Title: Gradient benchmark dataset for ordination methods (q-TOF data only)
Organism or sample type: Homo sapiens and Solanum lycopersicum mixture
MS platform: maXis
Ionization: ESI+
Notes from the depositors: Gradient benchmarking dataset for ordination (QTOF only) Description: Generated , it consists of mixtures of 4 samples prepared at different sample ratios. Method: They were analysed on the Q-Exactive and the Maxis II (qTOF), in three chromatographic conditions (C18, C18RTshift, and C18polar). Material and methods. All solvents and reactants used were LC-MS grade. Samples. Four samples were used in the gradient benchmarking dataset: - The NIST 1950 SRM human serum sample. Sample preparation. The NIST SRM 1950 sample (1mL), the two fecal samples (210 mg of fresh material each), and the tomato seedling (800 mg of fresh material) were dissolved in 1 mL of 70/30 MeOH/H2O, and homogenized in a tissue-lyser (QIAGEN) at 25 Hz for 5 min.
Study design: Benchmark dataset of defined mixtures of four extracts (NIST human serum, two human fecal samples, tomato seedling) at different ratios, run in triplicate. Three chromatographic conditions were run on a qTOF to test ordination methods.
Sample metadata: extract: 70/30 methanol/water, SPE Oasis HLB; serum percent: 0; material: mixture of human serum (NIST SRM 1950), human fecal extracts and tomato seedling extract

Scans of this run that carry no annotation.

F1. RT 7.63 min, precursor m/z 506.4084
| peak_mz | Rel. Int. [%] |
| :-: | :-: |
| 506.402 | 100 |
| 132.101 | 24 |
| 105.110 | 3 |
| 104.106 | 69 |

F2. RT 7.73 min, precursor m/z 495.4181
| peak_mz | Rel. Int. [%] |
| :-: | :-: |
| 495.416 | 100 |
| 469.283 | 11 |
| 327.288 | 15 |
| 252.192 | 7 |
| 221.104 | 6 |
| 184.067 | 6 |
| 179.069 | 9 |
| 177.168 | 7 |
| 165.092 | 7 |
| 155.010 | 9 |
| 149.097 | 10 |
| 135.115 | 9 |
| 104.109 | 6 |
| 97.065 | 6 |

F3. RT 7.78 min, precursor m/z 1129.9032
| peak_mz | Rel. Int. [%] |
| :-: | :-: |
| 360.296 | 20 |
| 359.292 | 100 |
| 342.283 | 6 |
| 341.284 | 20 |
| 323.272 | 13 |
| 263.200 | 4 |
| 249.184 | 6 |
| 245.225 | 5 |
| 223.167 | 5 |
| 195.134 | 4 |
| 177.162 | 5 |
| 163.148 | 4 |

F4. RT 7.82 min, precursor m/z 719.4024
| peak_mz | Rel. Int. [%] |
| :-: | :-: |
| 719.394 | 100 |
| 717.374 | 6 |
| 520.297 | 3 |
| 519.289 | 11 |
| 442.178 | 4 |
| 441.171 | 15 |
| 360.303 | 3 |
| 359.293 | 13 |
| 341.291 | 2 |
| 323.270 | 7 |
| 177.165 | 2 |
| 149.136 | 2 |
| 133.104 | 2 |
| 107.081 | 3 |

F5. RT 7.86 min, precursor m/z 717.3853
| peak_mz | Rel. Int. [%] |
| :-: | :-: |
| 717.377 | 100 |
| 519.285 | 5 |
| 492.263 | 8 |
| 491.258 | 35 |
| 467.179 | 14 |
| 441.145 | 4 |
| 383.339 | 5 |
| 307.229 | 5 |
| 286.138 | 5 |
| 251.127 | 6 |
| 249.108 | 9 |
| 201.122 | 6 |
| 147.118 | 7 |
| 137.097 | 4 |

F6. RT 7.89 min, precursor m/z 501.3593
| peak_mz | Rel. Int. [%] |
| :-: | :-: |
| 499.338 | 100 |
| 498.379 | 12 |
| 483.340 | 12 |
| 481.320 | 9 |
| 473.189 | 10 |
| 337.268 | 19 |
| 337.202 | 28 |
| 335.256 | 14 |
| 327.286 | 26 |
| 319.190 | 11 |
| 257.001 | 17 |
| 246.992 | 14 |
| 218.993 | 37 |
| 145.100 | 10 |

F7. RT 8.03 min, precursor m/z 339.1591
| peak_mz | Rel. Int. [%] |
| :-: | :-: |
| 291.128 | 23 |
| 275.153 | 100 |
| 271.101 | 21 |
| 257.147 | 17 |
| 239.132 | 14 |
| 199.002 | 13 |
| 190.999 | 14 |
| 189.009 | 18 |
| 174.991 | 33 |
| 170.997 | 15 |
| 148.963 | 44 |
| 131.001 | 14 |
| 126.982 | 13 |
| 116.970 | 18 |

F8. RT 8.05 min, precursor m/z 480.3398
| peak_mz | Rel. Int. [%] |
| :-: | :-: |
| 441.332 | 6 |
| 393.253 | 6 |
| 293.164 | 10 |
| 277.159 | 8 |
| 276.160 | 13 |
| 275.151 | 100 |
| 257.142 | 29 |
| 239.133 | 21 |
| 205.125 | 8 |
| 166.095 | 5 |
| 165.091 | 61 |
| 161.131 | 7 |
| 155.009 | 8 |
| 95.085 | 7 |

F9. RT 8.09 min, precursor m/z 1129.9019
| peak_mz | Rel. Int. [%] |
| :-: | :-: |
| 360.296 | 25 |
| 359.293 | 100 |
| 341.283 | 14 |
| 323.272 | 5 |

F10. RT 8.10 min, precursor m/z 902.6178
| peak_mz | Rel. Int. [%] |
| :-: | :-: |
| 527.319 | 4 |
| 526.312 | 18 |
| 508.304 | 12 |
| 422.273 | 8 |
| 421.272 | 25 |
| 354.300 | 8 |
| 342.310 | 21 |
| 341.304 | 100 |
| 267.266 | 7 |
| 260.049 | 6 |
| 173.022 | 5 |
| 155.012 | 8 |
| 106.049 | 9 |

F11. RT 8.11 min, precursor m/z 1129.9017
| peak_mz | Rel. Int. [%] |
| :-: | :-: |
| 360.297 | 26 |
| 359.293 | 100 |
| 341.283 | 15 |
| 323.273 | 5 |

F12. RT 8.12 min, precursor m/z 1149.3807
| peak_mz | Rel. Int. [%] |
| :-: | :-: |
| 1113.809 | 6 |
| 791.543 | 5 |
| 774.542 | 10 |
| 773.537 | 20 |
| 757.533 | 6 |
| 756.529 | 21 |
| 755.525 | 34 |
| 557.912 | 5 |
| 400.288 | 15 |
| 399.286 | 79 |
| 360.297 | 27 |
| 359.293 | 100 |
| 357.277 | 11 |
| 341.283 | 11 |

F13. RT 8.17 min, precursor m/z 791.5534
| peak_mz | Rel. Int. [%] |
| :-: | :-: |
| 789.450 | 6 |
| 455.314 | 6 |
| 453.276 | 6 |
| 452.270 | 17 |
| 451.270 | 100 |
| 434.268 | 11 |
| 433.268 | 36 |
| 415.247 | 12 |
| 397.248 | 10 |
| 363.171 | 6 |
| 361.244 | 8 |
| 256.083 | 6 |
| 155.071 | 12 |
| 149.132 | 8 |

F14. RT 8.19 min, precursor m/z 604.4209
| peak_mz | Rel. Int. [%] |
| :-: | :-: |
| 332.161 | 16 |
| 315.134 | 22 |
| 297.125 | 14 |
| 269.133 | 14 |
| 230.155 | 27 |
| 229.153 | 100 |
| 227.067 | 10 |
| 201.070 | 34 |
| 184.043 | 83 |
| 183.120 | 13 |
| 173.075 | 20 |
| 157.054 | 14 |
| 156.047 | 76 |
| 107.085 | 10 |

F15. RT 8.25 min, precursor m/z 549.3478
| peak_mz | Rel. Int. [%] |
| :-: | :-: |
| 422.248 | 6 |
| 258.169 | 17 |
| 257.164 | 100 |
| 180.101 | 14 |

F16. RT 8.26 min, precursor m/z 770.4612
| peak_mz | Rel. Int. [%] |
| :-: | :-: |
| 752.447 | 30 |
| 678.426 | 36 |
| 677.425 | 65 |
| 624.412 | 52 |
| 623.411 | 100 |
| 521.389 | 26 |
| 520.386 | 42 |
| 471.342 | 35 |
| 461.344 | 38 |
| 445.372 | 30 |
| 353.200 | 29 |
| 327.102 | 28 |
| 245.227 | 32 |
| 145.062 | 79 |

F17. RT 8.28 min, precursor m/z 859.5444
| peak_mz | Rel. Int. [%] |
| :-: | :-: |
| 859.536 | 100 |
| 723.352 | 2 |
| 642.198 | 2 |
| 471.344 | 3 |
| 407.250 | 3 |
| 313.266 | 2 |
| 299.137 | 2 |
| 289.217 | 3 |
| 287.145 | 2 |
| 273.159 | 2 |
| 246.037 | 3 |
| 184.079 | 2 |
| 169.020 | 4 |
| 157.091 | 2 |

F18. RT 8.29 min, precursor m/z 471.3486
| peak_mz | Rel. Int. [%] |
| :-: | :-: |
| 471.343 | 100 |
| 426.312 | 4 |
| 321.275 | 23 |
| 321.240 | 4 |
| 269.217 | 4 |
| 191.143 | 5 |
| 189.047 | 4 |
| 175.109 | 4 |
| 165.091 | 8 |
| 159.117 | 6 |
| 151.113 | 4 |
| 145.102 | 4 |
| 109.104 | 7 |
| 70.003 | 4 |

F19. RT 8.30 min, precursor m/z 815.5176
| peak_mz | Rel. Int. [%] |
| :-: | :-: |
| 815.511 | 100 |
| 553.531 | 2 |
| 552.537 | 3 |
| 471.339 | 3 |
| 438.309 | 2 |
| 294.094 | 2 |
| 287.126 | 2 |
| 279.091 | 2 |
| 244.140 | 2 |
| 242.147 | 2 |
| 201.126 | 2 |
| 155.068 | 4 |
| 133.084 | 3 |
| 80.950 | 2 |

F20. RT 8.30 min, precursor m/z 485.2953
| peak_mz | Rel. Int. [%] |
| :-: | :-: |
| 485.293 | 100 |
| 483.367 | 43 |
| 483.327 | 41 |
| 482.786 | 47 |
| 337.273 | 45 |
| 331.134 | 38 |
| 321.280 | 42 |
| 260.123 | 39 |
| 247.209 | 52 |
| 245.227 | 42 |
| 173.020 | 68 |
| 159.115 | 47 |
| 148.083 | 49 |
| 133.095 | 61 |

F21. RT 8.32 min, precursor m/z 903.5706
| peak_mz | Rel. Int. [%] |
| :-: | :-: |
| 903.561 | 100 |
| 622.025 | 2 |
| 473.295 | 2 |
| 473.261 | 1 |
| 472.336 | 2 |
| 471.341 | 8 |
| 468.174 | 1 |
| 457.330 | 2 |
| 456.318 | 2 |
| 455.310 | 1 |
| 429.318 | 2 |
| 155.067 | 2 |
| 133.085 | 2 |
| 98.969 | 1 |

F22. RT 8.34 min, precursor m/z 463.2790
| peak_mz | Rel. Int. [%] |
| :-: | :-: |
| 463.273 | 64 |
| 419.225 | 17 |
| 375.197 | 17 |
| 287.141 | 20 |
| 251.073 | 17 |
| 205.127 | 19 |
| 200.152 | 17 |
| 186.970 | 20 |
| 175.150 | 19 |
| 165.089 | 25 |
| 155.013 | 27 |
| 151.078 | 52 |
| 150.100 | 22 |
| 149.096 | 100 |

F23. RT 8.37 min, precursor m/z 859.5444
| peak_mz | Rel. Int. [%] |
| :-: | :-: |
| 859.537 | 100 |
| 553.376 | 1 |
| 483.326 | 1 |
| 482.322 | 1 |
| 455.309 | 1 |
| 447.218 | 1 |
| 433.335 | 1 |
| 429.324 | 1 |
| 409.293 | 1 |
| 341.306 | 1 |
| 291.234 | 1 |
| 273.217 | 1 |
| 169.027 | 1 |
| 165.092 | 1 |

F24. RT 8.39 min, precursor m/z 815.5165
| peak_mz | Rel. Int. [%] |
| :-: | :-: |
| 815.509 | 100 |
| 552.527 | 1 |
| 449.266 | 1 |
| 443.347 | 2 |
| 442.329 | 1 |
| 441.331 | 1 |
| 439.320 | 1 |
| 398.285 | 1 |
| 397.272 | 3 |
| 380.221 | 1 |
| 375.297 | 1 |
| 357.283 | 2 |
| 339.270 | 1 |

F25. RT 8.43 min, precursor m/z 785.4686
| peak_mz | Rel. Int. [%] |
| :-: | :-: |
| 785.463 | 100 |
| 664.375 | 1 |
| 450.257 | 7 |
| 449.257 | 37 |
| 432.247 | 3 |
| 431.249 | 11 |
| 413.236 | 4 |
| 397.266 | 2 |
| 184.074 | 4 |

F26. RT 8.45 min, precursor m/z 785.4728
| peak_mz | Rel. Int. [%] |
| :-: | :-: |
| 785.465 | 100 |
| 783.529 | 1 |
| 728.459 | 2 |
| 727.465 | 2 |
| 488.382 | 1 |
| 450.253 | 1 |
| 449.259 | 6 |
| 431.253 | 2 |
| 413.238 | 1 |
| 393.308 | 1 |
| 247.215 | 1 |
| 184.074 | 4 |
| 155.068 | 1 |
| 104.042 | 1 |

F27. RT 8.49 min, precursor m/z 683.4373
| peak_mz | Rel. Int. [%] |
| :-: | :-: |
| 683.432 | 100 |
| 599.128 | 3 |
| 494.432 | 3 |
| 396.227 | 3 |
| 390.194 | 3 |
| 349.200 | 3 |
| 304.214 | 3 |
| 274.070 | 3 |
| 267.029 | 3 |
| 241.195 | 3 |
| 189.982 | 3 |
| 149.135 | 3 |
| 126.093 | 3 |
| 125.095 | 3 |

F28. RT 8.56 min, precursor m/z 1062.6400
| peak_mz | Rel. Int. [%] |
| :-: | :-: |
| 1062.629 | 100 |
| 763.479 | 4 |
| 763.380 | 3 |
| 761.396 | 4 |
| 745.372 | 6 |
| 640.494 | 10 |
| 639.489 | 12 |
| 553.273 | 5 |
| 485.174 | 5 |
| 358.238 | 3 |
| 357.232 | 8 |
| 345.243 | 3 |
| 293.057 | 5 |
| 285.102 | 4 |

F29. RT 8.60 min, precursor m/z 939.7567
| peak_mz | Rel. Int. [%] |
| :-: | :-: |
| 641.493 | 8 |
| 640.490 | 39 |
| 639.486 | 100 |
| 375.242 | 12 |
| 358.236 | 9 |
| 357.231 | 47 |
| 339.221 | 16 |

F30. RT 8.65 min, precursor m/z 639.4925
| peak_mz | Rel. Int. [%] |
| :-: | :-: |
| 639.492 | 13 |
| 376.242 | 5 |
| 375.242 | 22 |
| 358.235 | 18 |
| 357.233 | 100 |
| 340.224 | 14 |
| 339.221 | 86 |
| 321.208 | 18 |

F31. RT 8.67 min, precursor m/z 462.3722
| peak_mz | Rel. Int. [%] |
| :-: | :-: |
| 460.399 | 6 |
| 427.347 | 10 |
| 426.350 | 12 |
| 231.137 | 7 |
| 205.123 | 10 |
| 203.105 | 11 |
| 191.108 | 7 |
| 177.090 | 6 |
| 166.093 | 13 |
| 165.092 | 100 |
| 165.062 | 7 |
| 149.097 | 14 |
| 137.098 | 6 |
| 95.083 | 6 |

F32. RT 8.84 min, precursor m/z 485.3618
| peak_mz | Rel. Int. [%] |
| :-: | :-: |
| 485.364 | 100 |
| 483.355 | 4 |
| 482.340 | 4 |
| 461.234 | 6 |
| 445.269 | 12 |
| 335.172 | 4 |
| 322.279 | 6 |
| 321.277 | 37 |
| 251.090 | 3 |
| 190.964 | 6 |
| 187.047 | 5 |
| 176.994 | 6 |
| 156.138 | 5 |
| 109.072 | 3 |

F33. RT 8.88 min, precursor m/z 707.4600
| peak_mz | Rel. Int. [%] |
| :-: | :-: |
| 707.456 | 100 |
| 669.442 | 1 |
| 650.458 | 1 |
| 649.450 | 6 |
| 418.071 | 1 |
| 335.261 | 1 |
| 325.185 | 1 |
| 314.275 | 1 |
| 311.093 | 1 |
| 269.185 | 2 |
| 261.222 | 1 |
| 211.137 | 1 |
| 193.119 | 2 |
| 159.168 | 1 |

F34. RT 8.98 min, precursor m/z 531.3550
| peak_mz | Rel. Int. [%] |
| :-: | :-: |
| 531.353 | 100 |
| 529.360 | 8 |
| 529.333 | 5 |
| 474.355 | 6 |
| 473.349 | 14 |
| 473.305 | 9 |
| 471.282 | 6 |
| 429.250 | 5 |
| 367.269 | 8 |
| 291.111 | 6 |
| 233.064 | 5 |
| 173.135 | 6 |
| 109.095 | 5 |
| 104.106 | 9 |

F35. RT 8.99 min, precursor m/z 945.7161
| peak_mz | Rel. Int. [%] |
| :-: | :-: |
| 486.362 | 17 |
| 485.359 | 90 |
| 484.353 | 100 |
| 483.349 | 4 |

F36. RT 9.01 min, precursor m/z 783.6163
| peak_mz | Rel. Int. [%] |
| :-: | :-: |
| 487.368 | 5 |
| 486.365 | 32 |
| 485.360 | 100 |
| 484.353 | 40 |

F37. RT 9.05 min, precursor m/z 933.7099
| peak_mz | Rel. Int. [%] |
| :-: | :-: |
| 637.462 | 9 |
| 636.459 | 39 |
| 635.455 | 100 |
| 373.227 | 9 |
| 356.219 | 6 |
| 355.216 | 28 |
| 337.205 | 8 |

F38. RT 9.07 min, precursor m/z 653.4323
| peak_mz | Rel. Int. [%] |
| :-: | :-: |
| 653.424 | 9 |
| 375.185 | 17 |
| 374.191 | 9 |
| 373.188 | 49 |
| 372.191 | 24 |
| 371.188 | 100 |
| 355.178 | 12 |
| 353.178 | 18 |
| 299.114 | 8 |
| 289.095 | 12 |
| 284.093 | 8 |
| 271.085 | 18 |
| 217.052 | 8 |
| 215.058 | 22 |

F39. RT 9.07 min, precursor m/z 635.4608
| peak_mz | Rel. Int. [%] |
| :-: | :-: |
| 635.455 | 17 |
| 374.229 | 6 |
| 373.227 | 30 |
| 356.220 | 17 |
| 355.216 | 100 |
| 337.205 | 28 |

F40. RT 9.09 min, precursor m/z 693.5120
| peak_mz | Rel. Int. [%] |
| :-: | :-: |
| 397.174 | 11 |
| 396.259 | 17 |
| 395.257 | 100 |
| 395.175 | 9 |
| 394.272 | 10 |
| 393.310 | 11 |
| 375.187 | 19 |
| 373.193 | 16 |
| 356.217 | 11 |
| 355.215 | 18 |
| 322.247 | 28 |
| 321.239 | 84 |
| 285.106 | 19 |
| 273.083 | 11 |

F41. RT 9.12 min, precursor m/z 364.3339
| peak_mz | Rel. Int. [%] |
| :-: | :-: |
| 364.333 | 53 |
| 357.241 | 5 |
| 336.332 | 6 |
| 320.147 | 5 |
| 319.192 | 6 |
| 296.288 | 4 |
| 295.317 | 18 |
| 294.316 | 100 |
| 280.301 | 8 |
| 197.141 | 5 |
| 167.985 | 5 |
| 119.083 | 5 |
| 104.059 | 5 |
| 93.069 | 5 |

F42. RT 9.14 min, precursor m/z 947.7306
| peak_mz | Rel. Int. [%] |
| :-: | :-: |
| 487.366 | 5 |
| 486.363 | 27 |
| 485.359 | 100 |
| 484.352 | 93 |

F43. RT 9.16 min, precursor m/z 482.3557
| peak_mz | Rel. Int. [%] |
| :-: | :-: |
| 322.277 | 17 |
| 321.276 | 100 |
| 166.094 | 13 |
| 165.092 | 73 |

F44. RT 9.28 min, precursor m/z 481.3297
| peak_mz | Rel. Int. [%] |
| :-: | :-: |
| 481.332 | 17 |
| 321.275 | 36 |
| 317.242 | 14 |
| 179.107 | 4 |
| 166.096 | 11 |
| 165.092 | 100 |

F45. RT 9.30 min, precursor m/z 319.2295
| peak_mz | Rel. Int. [%] |
| :-: | :-: |
| 205.126 | 8 |
| 166.094 | 15 |
| 165.092 | 100 |
| 137.095 | 17 |
| 122.073 | 4 |

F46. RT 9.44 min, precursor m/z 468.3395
| peak_mz | Rel. Int. [%] |
| :-: | :-: |
| 431.355 | 8 |
| 413.338 | 7 |
| 389.100 | 6 |
| 321.274 | 28 |
| 243.053 | 11 |
| 221.120 | 14 |
| 217.128 | 8 |
| 205.121 | 14 |
| 203.104 | 7 |
| 191.106 | 20 |
| 177.090 | 18 |
| 165.089 | 7 |
| 152.082 | 10 |
| 151.075 | 100 |

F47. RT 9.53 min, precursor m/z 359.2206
| peak_mz | Rel. Int. [%] |
| :-: | :-: |
| 359.226 | 5 |
| 357.326 | 100 |
| 301.876 | 5 |
| 298.086 | 5 |
| 243.207 | 9 |
| 228.985 | 5 |
| 221.101 | 6 |
| 203.150 | 5 |
| 179.031 | 4 |
| 175.107 | 5 |
| 173.102 | 5 |
| 163.148 | 4 |
| 149.129 | 4 |
| 119.086 | 14 |

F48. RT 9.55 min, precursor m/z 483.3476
| peak_mz | Rel. Int. [%] |
| :-: | :-: |
| 483.345 | 100 |
| 481.361 | 9 |
| 443.280 | 5 |
| 397.305 | 4 |
| 394.210 | 4 |
| 321.272 | 9 |
| 320.264 | 10 |
| 319.261 | 85 |
| 205.120 | 4 |
| 175.150 | 6 |
| 173.136 | 4 |
| 171.078 | 4 |
| 167.100 | 8 |
| 165.088 | 5 |

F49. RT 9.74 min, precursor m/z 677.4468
| peak_mz | Rel. Int. [%] |
| :-: | :-: |
| 677.445 | 100 |
| 675.423 | 2 |
| 619.430 | 4 |
| 523.219 | 2 |
| 522.217 | 3 |
| 379.131 | 2 |
| 341.169 | 2 |
| 337.208 | 3 |
| 321.173 | 3 |
| 294.176 | 2 |
| 208.063 | 2 |
| 184.072 | 4 |
| 115.074 | 2 |
| 105.068 | 2 |

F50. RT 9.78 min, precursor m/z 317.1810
| peak_mz | Rel. Int. [%] |
| :-: | :-: |
| 317.181 | 100 |
| 297.145 | 8 |
| 279.130 | 8 |
| 277.110 | 7 |
| 266.120 | 5 |
| 259.123 | 8 |
| 257.101 | 7 |
| 245.107 | 7 |
| 203.058 | 5 |
| 189.040 | 7 |
| 146.995 | 8 |
| 128.988 | 5 |
| 110.978 | 9 |
| 95.087 | 7 |

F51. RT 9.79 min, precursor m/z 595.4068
| peak_mz | Rel. Int. [%] |
| :-: | :-: |
| 336.191 | 14 |
| 335.191 | 57 |
| 318.180 | 20 |
| 317.178 | 100 |

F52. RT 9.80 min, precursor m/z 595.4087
| peak_mz | Rel. Int. [%] |
| :-: | :-: |
| 358.206 | 5 |
| 336.193 | 9 |
| 335.189 | 63 |
| 318.182 | 25 |
| 317.178 | 100 |

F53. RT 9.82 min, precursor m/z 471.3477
| peak_mz | Rel. Int. [%] |
| :-: | :-: |
| 471.345 | 100 |
| 469.324 | 5 |
| 405.279 | 6 |
| 322.282 | 9 |
| 321.274 | 26 |
| 317.190 | 9 |
| 307.109 | 17 |
| 251.043 | 6 |
| 213.089 | 19 |
| 207.101 | 5 |
| 189.163 | 6 |
| 179.176 | 5 |
| 165.090 | 12 |
| 135.078 | 5 |

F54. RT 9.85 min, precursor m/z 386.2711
| peak_mz | Rel. Int. [%] |
| :-: | :-: |
| 384.342 | 21 |
| 383.340 | 10 |
| 313.175 | 13 |
| 303.182 | 9 |
| 285.171 | 7 |
| 267.168 | 7 |
| 175.079 | 7 |
| 163.080 | 5 |
| 161.058 | 8 |
| 149.061 | 7 |
| 136.049 | 5 |
| 135.044 | 100 |
| 131.052 | 5 |
| 123.043 | 5 |

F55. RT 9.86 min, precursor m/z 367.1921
| peak_mz | Rel. Int. [%] |
| :-: | :-: |
| 319.158 | 27 |
| 281.121 | 24 |
| 191.004 | 23 |
| 189.006 | 100 |
| 185.010 | 29 |
| 184.987 | 24 |
| 177.003 | 35 |
| 174.990 | 93 |
| 173.009 | 28 |
| 170.996 | 33 |
| 148.962 | 34 |
| 143.000 | 24 |
| 130.999 | 27 |
| 116.982 | 24 |

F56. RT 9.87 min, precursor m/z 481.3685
| peak_mz | Rel. Int. [%] |
| :-: | :-: |
| 481.364 | 100 |
| 479.346 | 17 |
| 479.312 | 11 |
| 464.372 | 7 |
| 452.367 | 8 |
| 451.354 | 21 |
| 397.309 | 13 |
| 321.278 | 7 |
| 319.257 | 14 |
| 315.227 | 15 |
| 279.236 | 8 |
| 226.091 | 10 |
| 225.090 | 46 |
| 161.139 | 7 |

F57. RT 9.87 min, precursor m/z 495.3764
| peak_mz | Rel. Int. [%] |
| :-: | :-: |
| 441.217 | 13 |
| 363.169 | 5 |
| 326.208 | 4 |
| 321.191 | 9 |
| 304.188 | 17 |
| 303.185 | 100 |
| 301.141 | 4 |
| 286.172 | 6 |
| 285.174 | 43 |
| 267.163 | 28 |
| 267.117 | 4 |
| 165.087 | 4 |

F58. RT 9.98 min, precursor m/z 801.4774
| peak_mz | Rel. Int. [%] |
| :-: | :-: |
| 801.471 | 100 |
| 551.278 | 4 |
| 492.271 | 10 |
| 491.263 | 13 |
| 491.192 | 2 |
| 469.278 | 2 |
| 333.202 | 7 |
| 331.206 | 3 |
| 291.173 | 3 |
| 215.175 | 3 |
| 121.098 | 2 |
| 93.067 | 3 |
| 91.041 | 3 |
| 89.062 | 2 |

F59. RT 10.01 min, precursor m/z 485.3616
| peak_mz | Rel. Int. [%] |
| :-: | :-: |
| 485.359 | 100 |
| 483.338 | 4 |
| 340.295 | 2 |
| 322.273 | 2 |
| 321.278 | 5 |
| 320.261 | 2 |
| 285.135 | 2 |
| 278.110 | 2 |
| 227.039 | 5 |
| 226.040 | 3 |
| 225.042 | 2 |
| 205.017 | 2 |
| 166.092 | 2 |
| 123.083 | 2 |

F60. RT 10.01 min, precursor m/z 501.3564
| peak_mz | Rel. Int. [%] |
| :-: | :-: |
| 501.356 | 100 |
| 499.381 | 21 |
| 499.285 | 8 |
| 391.314 | 6 |
| 333.984 | 4 |
| 259.167 | 5 |
| 224.113 | 7 |
| 179.150 | 6 |
| 177.058 | 9 |
| 170.091 | 5 |
| 159.117 | 6 |
| 149.017 | 5 |
| 145.105 | 5 |
| 125.059 | 4 |

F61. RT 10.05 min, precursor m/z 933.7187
| peak_mz | Rel. Int. [%] |
| :-: | :-: |
| 486.363 | 28 |
| 485.361 | 100 |
| 484.356 | 8 |
| 472.350 | 8 |
| 471.342 | 32 |
| 470.339 | 21 |
| 321.276 | 6 |

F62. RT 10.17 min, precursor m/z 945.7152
| peak_mz | Rel. Int. [%] |
| :-: | :-: |
| 486.364 | 22 |
| 485.360 | 100 |
| 484.356 | 44 |
| 483.345 | 16 |
| 481.368 | 4 |
| 321.275 | 5 |
| 227.103 | 5 |

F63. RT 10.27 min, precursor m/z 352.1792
| peak_mz | Rel. Int. [%] |
| :-: | :-: |
| 203.022 | 43 |
| 199.027 | 46 |
| 189.006 | 100 |
| 187.006 | 22 |
| 185.010 | 73 |
| 181.052 | 25 |
| 176.991 | 21 |
| 174.988 | 35 |
| 172.991 | 17 |
| 170.996 | 34 |
| 167.036 | 21 |
| 143.000 | 31 |
| 140.987 | 17 |
| 131.001 | 30 |

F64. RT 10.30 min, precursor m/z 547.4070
| peak_mz | Rel. Int. [%] |
| :-: | :-: |
| 330.203 | 8 |
| 329.199 | 28 |
| 312.193 | 19 |
| 311.189 | 100 |
| 294.178 | 4 |
| 293.178 | 23 |

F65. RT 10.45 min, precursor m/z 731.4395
| peak_mz | Rel. Int. [%] |
| :-: | :-: |
| 729.497 | 26 |
| 520.307 | 29 |
| 519.292 | 59 |
| 497.322 | 21 |
| 454.212 | 33 |
| 453.212 | 100 |
| 401.263 | 67 |
| 401.220 | 17 |
| 389.208 | 18 |
| 313.207 | 24 |
| 235.125 | 21 |
| 184.073 | 46 |
| 165.094 | 20 |
| 149.130 | 17 |

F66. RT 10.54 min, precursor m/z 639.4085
| peak_mz | Rel. Int. [%] |
| :-: | :-: |
| 639.399 | 100 |
| 622.388 | 5 |
| 621.398 | 9 |
| 565.326 | 4 |
| 548.335 | 7 |
| 547.342 | 12 |
| 534.322 | 3 |
| 485.298 | 4 |
| 351.188 | 4 |
| 337.173 | 3 |
| 311.158 | 5 |
| 274.154 | 4 |
| 177.089 | 13 |
| 129.084 | 3 |

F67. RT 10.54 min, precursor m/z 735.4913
| peak_mz | Rel. Int. [%] |
| :-: | :-: |
| 735.488 | 100 |
| 732.442 | 5 |
| 716.474 | 3 |
| 541.394 | 3 |
| 541.352 | 3 |
| 389.228 | 3 |
| 355.264 | 3 |
| 335.260 | 5 |
| 291.172 | 4 |
| 275.134 | 3 |
| 184.076 | 9 |
| 183.124 | 3 |
| 145.102 | 3 |
| 105.066 | 3 |

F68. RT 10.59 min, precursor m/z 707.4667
| peak_mz | Rel. Int. [%] |
| :-: | :-: |
| 707.461 | 33 |
| 705.470 | 5 |
| 584.386 | 7 |
| 583.380 | 37 |
| 582.379 | 100 |
| 316.168 | 5 |
| 184.076 | 5 |
| 163.080 | 6 |
| 149.128 | 4 |

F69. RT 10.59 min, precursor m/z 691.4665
| peak_mz | Rel. Int. [%] |
| :-: | :-: |
| 691.462 | 100 |
| 641.022 | 5 |
| 576.487 | 5 |
| 522.244 | 6 |
| 511.278 | 5 |
| 398.241 | 6 |
| 396.311 | 5 |
| 365.133 | 4 |
| 358.279 | 4 |
| 332.290 | 5 |
| 263.119 | 4 |
| 199.149 | 5 |
| 184.073 | 28 |
| 160.057 | 5 |

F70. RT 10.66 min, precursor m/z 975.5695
| peak_mz | Rel. Int. [%] |
| :-: | :-: |
| 975.558 | 100 |
| 682.344 | 6 |
| 671.469 | 6 |
| 530.347 | 6 |
| 527.368 | 5 |
| 513.351 | 9 |
| 512.341 | 7 |
| 358.160 | 7 |
| 343.196 | 8 |
| 342.226 | 5 |
| 301.157 | 5 |
| 280.246 | 6 |
| 258.040 | 6 |
| 200.137 | 7 |

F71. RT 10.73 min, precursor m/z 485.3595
| peak_mz | Rel. Int. [%] |
| :-: | :-: |
| 485.358 | 100 |
| 483.374 | 22 |
| 483.340 | 18 |
| 323.279 | 4 |
| 322.282 | 21 |
| 321.275 | 89 |
| 228.232 | 4 |
| 220.901 | 4 |
| 186.065 | 4 |

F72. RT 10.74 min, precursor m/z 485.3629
| peak_mz | Rel. Int. [%] |
| :-: | :-: |
| 485.358 | 100 |
| 483.340 | 7 |
| 322.281 | 23 |
| 321.276 | 71 |

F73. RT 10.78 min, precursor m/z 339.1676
| peak_mz | Rel. Int. [%] |
| :-: | :-: |
| 201.003 | 28 |
| 191.001 | 52 |
| 189.006 | 100 |
| 185.016 | 38 |
| 176.983 | 34 |
| 174.991 | 52 |
| 170.997 | 47 |
| 169.015 | 27 |
| 167.000 | 41 |
| 153.020 | 32 |
| 143.000 | 34 |
| 140.986 | 54 |
| 132.994 | 32 |
| 131.001 | 55 |

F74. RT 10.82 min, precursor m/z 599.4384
| peak_mz | Rel. Int. [%] |
| :-: | :-: |
| 352.238 | 9 |
| 338.210 | 23 |
| 337.206 | 100 |
| 320.200 | 6 |
| 319.195 | 34 |
| 221.156 | 13 |
| 203.143 | 7 |
| 197.129 | 4 |
| 195.114 | 4 |
| 165.091 | 5 |
| 157.102 | 6 |

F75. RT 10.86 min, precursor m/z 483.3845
| peak_mz | Rel. Int. [%] |
| :-: | :-: |
| 483.381 | 100 |
| 481.369 | 21 |
| 481.237 | 3 |
| 465.342 | 6 |
| 463.358 | 6 |
| 321.263 | 4 |
| 319.187 | 3 |
| 282.073 | 4 |
| 237.111 | 5 |
| 225.074 | 3 |
| 205.954 | 3 |
| 170.136 | 4 |
| 130.050 | 3 |
| 107.087 | 4 |

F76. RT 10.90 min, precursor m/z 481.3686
| peak_mz | Rel. Int. [%] |
| :-: | :-: |
| 481.368 | 100 |
| 479.345 | 8 |
| 452.357 | 5 |
| 451.359 | 18 |
| 332.234 | 4 |
| 321.278 | 5 |
| 313.142 | 4 |
| 241.119 | 5 |
| 225.084 | 4 |
| 218.120 | 5 |
| 213.123 | 6 |
| 171.078 | 4 |
| 165.096 | 5 |
| 149.093 | 14 |

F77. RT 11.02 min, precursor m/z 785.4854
| peak_mz | Rel. Int. [%] |
| :-: | :-: |
| 785.480 | 100 |
| 536.302 | 4 |
| 535.292 | 11 |
| 507.252 | 4 |
| 492.255 | 5 |
| 491.262 | 22 |
| 470.324 | 3 |
| 404.281 | 5 |
| 403.282 | 22 |
| 337.270 | 5 |
| 307.220 | 3 |
| 185.073 | 4 |
| 184.073 | 26 |
| 121.103 | 3 |

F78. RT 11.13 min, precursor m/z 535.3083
| peak_mz | Rel. Int. [%] |
| :-: | :-: |
| 535.309 | 100 |
| 472.444 | 6 |
| 361.307 | 6 |
| 319.197 | 7 |
| 311.214 | 17 |
| 284.176 | 6 |
| 282.270 | 6 |
| 257.080 | 12 |
| 248.184 | 7 |
| 247.163 | 8 |
| 181.090 | 6 |
| 163.114 | 5 |
| 151.158 | 6 |
| 91.061 | 6 |

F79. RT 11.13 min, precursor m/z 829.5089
| peak_mz | Rel. Int. [%] |
| :-: | :-: |
| 829.505 | 100 |
| 719.417 | 2 |
| 573.484 | 6 |
| 567.561 | 3 |
| 566.548 | 7 |
| 552.283 | 3 |
| 551.277 | 6 |
| 520.297 | 5 |
| 519.298 | 13 |
| 507.397 | 3 |
| 336.171 | 4 |
| 335.255 | 2 |
| 333.208 | 5 |
| 210.114 | 2 |

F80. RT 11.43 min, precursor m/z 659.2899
| peak_mz | Rel. Int. [%] |
| :-: | :-: |
| 659.290 | 100 |
| 614.350 | 3 |
| 583.260 | 2 |
| 537.444 | 2 |
| 413.340 | 3 |
| 349.180 | 2 |
| 346.210 | 3 |
| 335.260 | 4 |
| 297.091 | 3 |
| 281.135 | 3 |
| 268.131 | 2 |
| 261.073 | 2 |
| 227.006 | 2 |
| 173.104 | 2 |

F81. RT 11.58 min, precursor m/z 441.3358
| peak_mz | Rel. Int. [%] |
| :-: | :-: |
| 441.331 | 100 |
| 306.285 | 8 |
| 305.283 | 23 |
| 199.074 | 6 |
| 176.044 | 3 |
| 160.050 | 5 |
| 159.038 | 3 |
| 158.034 | 50 |

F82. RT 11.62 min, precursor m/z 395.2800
| peak_mz | Rel. Int. [%] |
| :-: | :-: |
| 209.085 | 15 |
| 203.021 | 19 |
| 199.024 | 17 |
| 199.002 | 18 |
| 191.001 | 15 |
| 189.007 | 67 |
| 185.010 | 22 |
| 177.004 | 28 |
| 174.990 | 100 |
| 173.010 | 37 |
| 170.994 | 30 |
| 148.965 | 25 |
| 145.015 | 16 |
| 143.001 | 17 |

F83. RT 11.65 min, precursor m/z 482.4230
| peak_mz | Rel. Int. [%] |
| :-: | :-: |
| 482.419 | 100 |
| 479.348 | 24 |
| 340.840 | 25 |
| 319.264 | 33 |
| 305.198 | 25 |
| 261.259 | 27 |
| 228.229 | 24 |
| 202.055 | 25 |
| 187.038 | 48 |
| 181.087 | 24 |
| 179.111 | 28 |
| 128.062 | 28 |
| 121.101 | 36 |
| 85.028 | 31 |

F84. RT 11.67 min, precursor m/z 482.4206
| peak_mz | Rel. Int. [%] |
| :-: | :-: |
| 482.418 | 90 |
| 480.374 | 19 |
| 479.337 | 19 |
| 407.208 | 20 |
| 336.238 | 19 |
| 321.305 | 18 |
| 293.138 | 18 |
| 266.157 | 23 |
| 221.185 | 18 |
| 207.110 | 19 |
| 187.039 | 24 |
| 123.116 | 19 |
| 86.031 | 26 |
| 85.030 | 100 |

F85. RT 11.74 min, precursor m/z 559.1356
| peak_mz | Rel. Int. [%] |
| :-: | :-: |
| 559.131 | 100 |
| 358.063 | 2 |
| 357.061 | 4 |
| 355.073 | 3 |
| 301.063 | 3 |
| 300.068 | 3 |
| 286.008 | 2 |
| 268.994 | 3 |
| 231.141 | 2 |
| 227.039 | 4 |
| 226.047 | 2 |
| 224.064 | 3 |
| 223.065 | 3 |
| 159.102 | 2 |

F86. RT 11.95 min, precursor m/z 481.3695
| peak_mz | Rel. Int. [%] |
| :-: | :-: |
| 481.364 | 100 |
| 441.332 | 5 |
| 319.263 | 5 |
| 317.246 | 8 |
| 308.937 | 5 |
| 304.933 | 6 |
| 258.924 | 6 |
| 245.933 | 6 |
| 244.897 | 6 |
| 242.917 | 5 |
| 241.922 | 7 |
| 229.902 | 6 |
| 211.895 | 6 |
| 153.991 | 6 |

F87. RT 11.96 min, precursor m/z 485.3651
| peak_mz | Rel. Int. [%] |
| :-: | :-: |
| 485.361 | 100 |
| 483.350 | 9 |
| 482.364 | 8 |
| 353.242 | 2 |
| 339.223 | 8 |
| 320.259 | 3 |
| 265.176 | 3 |
| 255.163 | 2 |
| 227.036 | 2 |
| 209.079 | 4 |
| 204.064 | 2 |
| 203.070 | 6 |
| 202.057 | 3 |
| 199.126 | 2 |

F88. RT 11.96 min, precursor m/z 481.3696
| peak_mz | Rel. Int. [%] |
| :-: | :-: |
| 481.366 | 100 |
| 479.348 | 3 |
| 479.318 | 4 |
| 479.260 | 3 |
| 479.205 | 3 |
| 379.986 | 3 |
| 339.219 | 3 |
| 319.259 | 4 |
| 310.948 | 3 |
| 242.910 | 3 |
| 229.149 | 3 |
| 202.061 | 4 |
| 153.991 | 4 |
| 140.984 | 3 |

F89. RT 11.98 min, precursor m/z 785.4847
| peak_mz | Rel. Int. [%] |
| :-: | :-: |
| 785.483 | 100 |
| 783.529 | 12 |
| 766.533 | 5 |
| 535.296 | 10 |
| 523.497 | 4 |
| 492.264 | 5 |
| 491.259 | 22 |
| 486.370 | 5 |
| 485.367 | 5 |
| 355.265 | 5 |
| 317.212 | 4 |
| 237.244 | 7 |
| 184.075 | 55 |
| 163.146 | 4 |

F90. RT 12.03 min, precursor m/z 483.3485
| peak_mz | Rel. Int. [%] |
| :-: | :-: |
| 483.345 | 100 |
| 481.364 | 23 |
| 481.289 | 7 |
| 466.340 | 3 |
| 339.196 | 3 |
| 312.966 | 3 |
| 267.177 | 3 |
| 212.883 | 3 |
| 192.984 | 3 |
| 171.030 | 3 |
| 159.091 | 3 |
| 159.009 | 3 |
| 146.968 | 3 |
| 123.082 | 3 |

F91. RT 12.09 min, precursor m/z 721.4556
| peak_mz | Rel. Int. [%] |
| :-: | :-: |
| 721.452 | 100 |
| 719.517 | 10 |
| 719.468 | 4 |
| 597.487 | 14 |
| 498.314 | 5 |
| 497.311 | 15 |
| 466.211 | 6 |
| 465.211 | 9 |
| 313.272 | 4 |
| 247.127 | 4 |
| 191.104 | 4 |
| 191.001 | 4 |
| 184.075 | 4 |
| 183.038 | 4 |
